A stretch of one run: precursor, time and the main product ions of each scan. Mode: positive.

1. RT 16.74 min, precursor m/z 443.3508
161.1047/217; 173.0776/219; 259.1041/247; 261.1398/999; 275.1136/317; 306.7810/325; 315.2164/340; 357.0653/292; 383.1919/241; 385.2949/464; 386.2622/230; 397.2007/242; 399.2150/269; 423.4094/300; 425.2510/530; 426.2797/362; 427.1816/410; 441.3311/385

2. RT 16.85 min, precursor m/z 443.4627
191.1156/231; 226.8804/254; 230.2406/213; 241.0500/239; 261.0806/999; 306.7917/401; 311.2746/478; 315.1182/256; 323.3045/272; 330.8359/225; 363.2292/295; 367.3727/334; 376.9705/314; 385.2621/431; 387.1593/253; 399.2281/838; 424.3193/251; 441.2738/470

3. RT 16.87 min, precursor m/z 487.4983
187.1864/225; 214.9693/251; 217.0779/354; 264.1744/536; 301.0875/211; 305.1275/999; 337.2857/284; 355.0933/224; 359.1642/424; 400.7355/246; 420.7163/370; 429.2823/859; 431.2431/280; 440.3947/263; 441.3561/472; 469.2842/396; 471.2346/570; 485.3599/466

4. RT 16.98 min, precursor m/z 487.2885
163.0779/216; 217.2025/234; 264.0853/388; 305.0939/889; 317.1410/223; 329.0308/240; 419.7400/261; 426.4196/287; 427.3249/317; 428.2338/387; 429.2631/648; 441.0454/217; 442.0424/250; 467.3263/320; 468.1750/299; 471.2611/347; 485.2178/999; 485.4314/238

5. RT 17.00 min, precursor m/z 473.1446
172.0730/392; 222.0885/199; 275.2031/445; 305.0975/526; 307.1070/260; 361.2143/219; 367.1743/273; 371.2845/305; 383.2853/246; 404.6777/205; 415.2579/999; 416.3701/359; 425.9290/208; 429.1860/443; 453.0789/222; 456.2027/232; 457.1142/224; 471.3560/874

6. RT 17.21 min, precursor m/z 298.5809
200.2090/710; 211.0538/294; 251.8969/659; 252.1970/73; 252.7712/999; 262.9584/139; 268.3024/269; 270.2083/160

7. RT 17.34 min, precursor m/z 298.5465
189.2299/105; 219.1463/882; 234.9492/60; 254.0531/913; 255.9906/999; 282.3438/36

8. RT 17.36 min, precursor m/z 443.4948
187.0262/356; 229.2472/323; 261.1633/999; 275.1119/301; 306.7619/765; 311.2683/629; 357.0589/396; 367.1846/366; 374.7902/367; 383.1700/324; 385.2151/883; 390.1163/319; 399.1265/756; 410.6788/283; 424.2070/375; 425.2347/892; 427.2871/556; 441.3528/374

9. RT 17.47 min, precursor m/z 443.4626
147.0842/213; 149.1087/217; 197.0968/368; 247.1036/330; 261.1407/999; 306.8056/703; 308.7999/505; 316.0480/232; 353.1537/286; 384.1072/243; 385.1638/268; 386.4296/350; 387.1991/216; 397.2470/270; 399.1635/585; 424.0529/237; 425.3217/315; 441.3461/619

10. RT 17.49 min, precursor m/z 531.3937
259.1748/211; 310.0694/210; 349.1260/437; 350.1722/292; 362.7589/414; 411.2864/217; 431.3356/315; 473.3639/806; 474.4975/246; 479.5759/238; 483.5356/211; 485.1199/244; 487.2126/358; 511.2695/246; 512.3610/293; 513.3472/509; 515.3789/242; 529.3226/999

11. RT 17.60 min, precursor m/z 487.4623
217.0110/281; 264.1007/723; 305.0718/999; 319.0378/196; 367.2969/428; 401.1740/210; 418.6608/318; 423.2609/197; 426.3545/240; 429.2204/591; 439.4546/196; 441.2748/277; 464.2185/238; 465.7411/269; 467.1499/202; 468.9667/345; 469.2451/200; 471.4495/241

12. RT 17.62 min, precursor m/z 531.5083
349.1970/874; 411.2959/555; 447.1875/491; 463.0456/336; 472.1902/389; 473.2110/601; 484.8763/452; 487.4721/501; 489.3036/362; 498.4854/398; 505.2029/433; 509.1412/489; 512.3793/624; 513.0828/451; 514.2892/469; 515.2492/999; 516.1782/384; 529.3053/785

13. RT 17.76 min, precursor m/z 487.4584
264.0430/322; 305.0934/682; 359.1262/295; 367.2762/283; 375.0007/271; 429.2881/511; 435.7307/386; 439.3846/248; 440.6565/353; 442.1971/321; 443.2202/475; 452.3834/253; 464.6811/340; 468.2599/556; 469.2110/259; 471.2480/332; 480.8660/265; 485.3273/999

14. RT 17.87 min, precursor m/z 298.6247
100.0253/193; 167.9853/56; 183.1468/613; 198.9883/921; 212.1163/409; 220.1469/597; 226.0307/546; 250.9592/269; 257.8968/326; 268.2354/104; 276.7368/296; 277.8329/103; 279.0846/517; 280.3026/562; 284.8033/817; 287.0516/149; 292.8342/999

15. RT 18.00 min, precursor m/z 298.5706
113.9900/288; 139.8970/399; 140.9281/485; 165.1152/393; 172.0530/999; 186.1784/617; 225.8347/294; 239.0435/280; 240.3031/247; 250.8032/515; 253.1158/649; 254.8030/757; 257.2407/417; 266.9907/264; 279.0416/561; 281.0221/364; 281.2130/639; 282.1156/587

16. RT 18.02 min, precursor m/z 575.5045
306.9593/511; 393.0893/999; 439.1468/757; 455.2505/793; 476.0907/428; 477.1245/563; 495.2078/659; 551.1179/509; 552.4089/521; 554.4514/838; 555.1805/779; 555.6121/568; 556.4288/527; 557.2057/740; 557.8138/480; 560.4347/817; 565.3217/472; 572.2588/490

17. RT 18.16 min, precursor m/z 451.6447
242.0880/547; 283.1461/661; 311.1223/637; 322.0565/358; 373.1236/474; 407.2106/538; 427.2500/472; 430.9430/490; 432.4259/358; 433.3515/418; 437.0060/430; 446.4529/421; 447.0360/613; 448.0842/527; 448.6802/584; 449.1184/999; 449.5461/458; 449.9246/581

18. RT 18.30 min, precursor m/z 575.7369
369.2719/169; 427.3972/91; 438.4906/94; 455.3213/999; 456.1758/115; 493.9333/93; 495.2892/334; 496.3200/135; 520.4281/143; 528.3336/104; 528.7820/131; 530.0521/143; 530.5516/147; 545.8962/158; 552.4550/130; 553.3400/177; 553.8560/107; 556.1633/98

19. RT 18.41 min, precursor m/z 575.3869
425.4281/64; 455.2803/999; 456.3652/352; 471.2704/89; 495.1891/177; 495.4139/104; 508.5862/73; 513.6826/297; 514.6870/92; 515.4202/85; 527.6702/96; 530.7189/71; 532.9209/81; 534.5631/90; 539.2928/88; 554.8721/70; 558.1456/134; 564.6484/64

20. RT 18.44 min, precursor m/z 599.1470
463.6779/999; 470.9933/554; 476.5424/516; 493.0036/589; 505.7719/541; 518.9595/502; 543.7095/669; 551.7185/549; 553.2709/506; 555.1499/976; 556.5847/760; 559.0077/579; 559.3981/486; 580.3116/741; 580.5834/868; 583.0806/517; 586.7632/475; 590.9594/628

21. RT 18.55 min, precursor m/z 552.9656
361.8634/999; 362.8872/130; 455.1363/102; 489.6507/120; 490.7243/126; 491.0302/123; 491.2104/95; 491.7100/133; 492.1249/137; 492.3621/165; 492.7190/202; 493.4401/108; 493.8628/157; 494.1612/93; 494.4442/136; 495.5500/100; 523.3027/127; 523.5481/94

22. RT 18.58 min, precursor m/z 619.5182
445.3969/46; 499.3027/999; 500.3403/298; 515.2088/66; 521.5919/92; 535.6807/39; 538.1430/50; 539.2715/167; 556.6471/33; 559.6183/31; 561.4595/43; 572.6519/33; 573.6045/79; 574.4668/64; 588.2257/39; 597.4095/37; 602.1630/31; 607.9602/36

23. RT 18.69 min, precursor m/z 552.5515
359.8368/184; 361.8449/999; 362.9280/136; 453.2365/88; 473.2329/98; 474.0739/104; 491.0655/95; 491.5558/196; 491.8663/168; 492.3376/141; 492.9014/99; 493.2678/201; 495.4465/79; 497.5683/81; 521.1887/103; 522.9289/169; 523.2872/114; 534.1874/88

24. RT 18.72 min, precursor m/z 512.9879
434.2122/367; 467.6617/303; 472.0397/341; 485.3120/273; 485.9014/283; 486.5057/287; 488.8082/289; 490.2844/385; 491.2717/415; 491.6711/276; 492.9435/474; 495.4627/384; 503.5171/277; 503.8872/353; 504.3141/294; 505.1845/576; 508.9583/587; 511.1811/999

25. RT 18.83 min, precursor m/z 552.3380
361.8455/999; 362.8434/88; 490.5932/82; 491.0776/119; 491.5476/78; 491.8166/86; 492.1184/80; 493.0786/143; 493.3433/74; 494.7499/122; 495.1480/79; 495.5151/76; 512.0382/76; 522.6212/136; 523.5267/172; 523.7263/74; 524.1155/140; 534.2001/192

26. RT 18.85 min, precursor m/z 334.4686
195.9237/457; 211.0792/766; 234.9571/867; 255.1961/458; 255.9038/458; 259.9286/519; 262.9282/512; 276.0053/469; 278.0017/999; 279.0847/484; 289.9657/495; 291.7719/521; 292.9977/408; 293.8027/416; 315.0346/572; 316.9810/570; 325.9853/419; 332.2048/736

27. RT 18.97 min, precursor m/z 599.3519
411.2718/571; 466.8076/575; 479.9102/541; 481.0002/530; 507.5538/587; 511.6569/481; 516.2089/582; 528.9894/587; 539.5477/558; 547.4933/995; 553.0283/483; 554.6737/758; 556.2084/823; 557.2150/530; 576.1809/565; 580.9916/999; 585.2988/551; 585.4678/488

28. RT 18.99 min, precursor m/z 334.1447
191.9255/502; 209.9679/416; 213.1043/268; 223.9991/260; 236.0009/365; 238.0137/341; 240.0855/351; 245.8356/261; 252.7674/417; 265.0535/273; 292.1766/450; 293.7831/377; 297.9608/256; 315.0868/272; 316.1126/674; 316.8658/272; 320.1780/292; 328.0258/999

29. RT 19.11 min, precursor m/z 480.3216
241.0531/61; 279.0223/61; 300.6784/70; 366.1311/100; 380.2093/86; 398.2487/102; 416.1579/64; 417.1201/59; 426.1010/253; 426.3054/67; 444.1637/418; 444.2916/79; 445.1274/153; 446.0217/149; 462.1892/999; 463.2148/601; 463.4942/103; 469.8344/99

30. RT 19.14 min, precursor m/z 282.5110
149.0844/169; 151.1936/107; 163.1056/284; 171.0965/144; 177.2012/156; 178.0603/115; 179.1151/114; 191.1543/289; 203.8658/180; 247.2545/999; 248.1043/179; 261.9214/111; 263.2876/245; 264.1909/229; 265.0822/442; 265.2588/380; 266.2613/622; 271.0955/137

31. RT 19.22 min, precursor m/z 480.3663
146.0482/74; 162.9904/95; 205.0844/105; 237.2444/88; 255.3033/67; 258.8348/79; 277.0253/140; 308.1782/92; 342.2719/87; 346.0218/113; 426.2215/92; 443.2102/84; 443.9250/91; 444.2517/683; 445.2410/247; 462.1741/999; 463.2781/194; 464.2625/119

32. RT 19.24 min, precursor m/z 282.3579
109.0215/124; 114.0443/132; 123.1022/135; 167.0976/134; 177.1398/244; 181.1834/123; 195.2136/167; 196.1095/122; 199.2038/160; 203.0841/200; 208.9284/233; 245.2144/294; 247.1087/846; 247.2752/301; 248.1685/151; 259.8317/141; 263.1957/896; 265.1796/999

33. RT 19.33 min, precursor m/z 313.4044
110.1465/106; 121.0917/772; 173.8343/324; 185.0843/134; 187.1155/266; 191.0214/162; 211.0217/141; 213.1782/227; 252.9594/328; 254.0540/320; 257.0222/98; 257.2131/195; 267.0835/149; 282.1152/173; 288.9281/127; 290.0218/114; 291.9168/71; 311.8344/999

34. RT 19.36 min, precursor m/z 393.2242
144.9664/389; 151.0529/379; 154.9593/243; 170.9906/231; 173.0600/292; 181.0844/211; 183.0843/324; 195.1512/369; 196.8789/274; 225.1057/225; 247.0851/223; 267.0355/999; 268.1572/889; 269.1670/978; 309.0843/466; 335.2544/470; 371.9607/210; 375.1935/229

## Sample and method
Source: Fungi
Instrument: amaZon X
Preparation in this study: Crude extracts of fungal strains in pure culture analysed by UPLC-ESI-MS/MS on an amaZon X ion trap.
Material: crude extract of pure fungal culture
Method: UPLC-ESI-MS/MS, amaZon X
Setting: root endosphere isolate
Project: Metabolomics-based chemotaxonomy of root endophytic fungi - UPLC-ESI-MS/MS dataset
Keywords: Endophytes, Fungi
Repository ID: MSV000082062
